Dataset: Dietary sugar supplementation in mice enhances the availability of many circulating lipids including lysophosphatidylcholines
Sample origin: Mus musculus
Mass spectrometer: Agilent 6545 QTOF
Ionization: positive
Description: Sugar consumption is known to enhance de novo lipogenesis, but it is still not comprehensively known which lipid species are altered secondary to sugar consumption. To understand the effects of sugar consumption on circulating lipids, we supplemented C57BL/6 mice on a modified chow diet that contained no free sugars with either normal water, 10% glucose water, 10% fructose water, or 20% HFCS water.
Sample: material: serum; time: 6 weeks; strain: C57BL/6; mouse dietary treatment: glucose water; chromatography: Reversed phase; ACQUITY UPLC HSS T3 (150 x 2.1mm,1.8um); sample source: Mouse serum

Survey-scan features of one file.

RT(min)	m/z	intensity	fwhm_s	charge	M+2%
19.84	617.5	2.4e3	5	1	-
19.91	643.5	4.9e3	5	1	13
19.92	638.6	3.0e3	5	1	-
19.99	167.1	2.3e3	5	-	-
20.00	548.5	4.8e5	6	1	5
20.00	475.4	7.5e4	5	1	4
20.00	419.4	2.8e4	5	1	4
20.00	553.5	2.3e4	6	1	6
20.00	569.4	1.8e4	7	1	12
20.00	531.5	6.7e3	6	1	8
20.01	163.1	7.1e3	6	1	-
20.01	219.2	3.4e3	6	1	-
20.23	821.7	3.2e3	6	-	-
20.23	798.7	1.8e3	6	1	-
20.25	820.7	6.3e3	6	-	-
20.33	529.5	3.1e3	2	-	-
20.38	529.5	1.0e4	5	1	7
20.65	619.5	1.7e3	5	1	-
20.66	834.7	1.0e4	5	1	14
20.66	812.7	3.5e3	5	1	-
20.76	758.2	4.3e3	5	1	-
20.77	760.2	2.5e3	5	1	23
20.81	670.6	1.1e4	6	1	8
20.81	630.6	2.3e3	5	1	-
20.82	648.6	5.3e3	5	1	14
20.82	735.7	3.2e3	5	1	22
20.86	644.6	2.9e3	6	1	12
20.87	622.6	1.7e3	5	1	-
21.09	806.6	4.0e3	14	1	-
21.10	792.6	6.2e3	13	1	14
21.20	727.6	2.4e3	8	1	-
21.26	658.6	1.9e3	6	1	-
21.29	766.7	2.0e3	2	-	-
21.33	766.7	2.8e3	4	1	-
21.33	703.6	2.3e3	7	1	20
21.35	647.5	3.9e4	5	1	7
21.49	832.2	8.9e3	5	1	-
21.49	859.3	2.8e3	5	1	-
21.63	650.6	2.4e3	6	-	-
21.64	672.6	5.0e3	6	1	10
21.89	735.6	2.0e3	8	1	17
22.06	711.6	4.8e3	8	1	-
22.06	906.3	3.6e3	5	1	-
22.06	908.3	3.0e3	5	1	29
22.06	933.3	2.2e3	6	1	-
22.06	935.3	2.0e3	6	1	26
22.23	687.6	1.8e3	11	-	-
22.29	679.6	2.3e3	5	1	17
22.30	735.6	4.0e3	5	1	15
22.31	813.7	3.0e3	5	1	-
22.32	817.6	5.4e3	6	1	20
22.33	812.7	5.2e3	6	-	-
22.34	774.7	3.0e3	5	-	-
22.36	775.7	1.7e3	6	1	-
22.47	997.7	1.9e3	6	1	28
22.48	992.8	2.6e3	6	1	28
22.51	685.6	1.8e3	7	-	-
22.51	750.7	7.4e3	6	1	13
22.52	764.7	3.0e3	6	1	-
22.53	942.8	3.1e3	9	1	-
22.54	947.7	2.3e3	9	1	-
22.71	973.7	4.2e3	7	1	24
22.72	968.8	6.6e3	7	1	25
22.75	923.7	3.5e3	6	1	27
22.76	918.8	5.7e3	7	1	23
22.88	994.8	7.5e3	5	1	24
22.88	999.7	2.9e3	5	1	24
22.90	944.8	1.3e4	6	1	-
22.90	1014.9	3.0e3	9	1	-
22.91	949.7	5.1e3	10	1	21
22.97	868.7	2.3e3	14	-	-
22.99	899.7	3.8e3	12	1	-
23.05	975.7	4.6e3	5	1	19
23.05	1040.9	2.8e3	5	1	27
23.06	970.8	1.5e4	4	1	21
23.09	894.8	1.1e4	12	1	-
23.09	844.7	3.5e3	12	1	-
23.09	964.8	3.2e3	12	1	-
23.11	967.8	1.8e3	3	-	-
23.14	925.7	1.3e4	6	1	16
23.14	920.8	6.4e4	5	1	14
23.14	990.9	1.3e4	5	1	20
23.14	1004.9	4.1e3	5	1	29
23.18	946.8	4.3e4	6	1	19
23.18	870.8	1.4e4	10	1	-
23.18	951.7	7.4e3	7	1	-
23.18	1016.9	7.0e3	6	1	28
23.18	940.8	4.5e3	13	1	-
23.18	1030.9	2.4e3	6	1	-
23.23	875.7	3.4e3	14	1	-
23.32	901.7	8.0e3	7	1	-
23.32	980.9	3.1e3	6	1	-
23.33	966.9	9.6e3	7	1	-
23.33	896.8	4.4e4	6	1	-
23.33	820.7	9.0e3	3	1	15
23.34	890.8	3.6e3	6	1	23
23.38	846.8	6.2e4	5	1	11
23.38	851.7	7.0e3	5	1	18
23.38	916.8	1.8e4	5	1	15
23.38	972.8	5.2e3	8	1	-
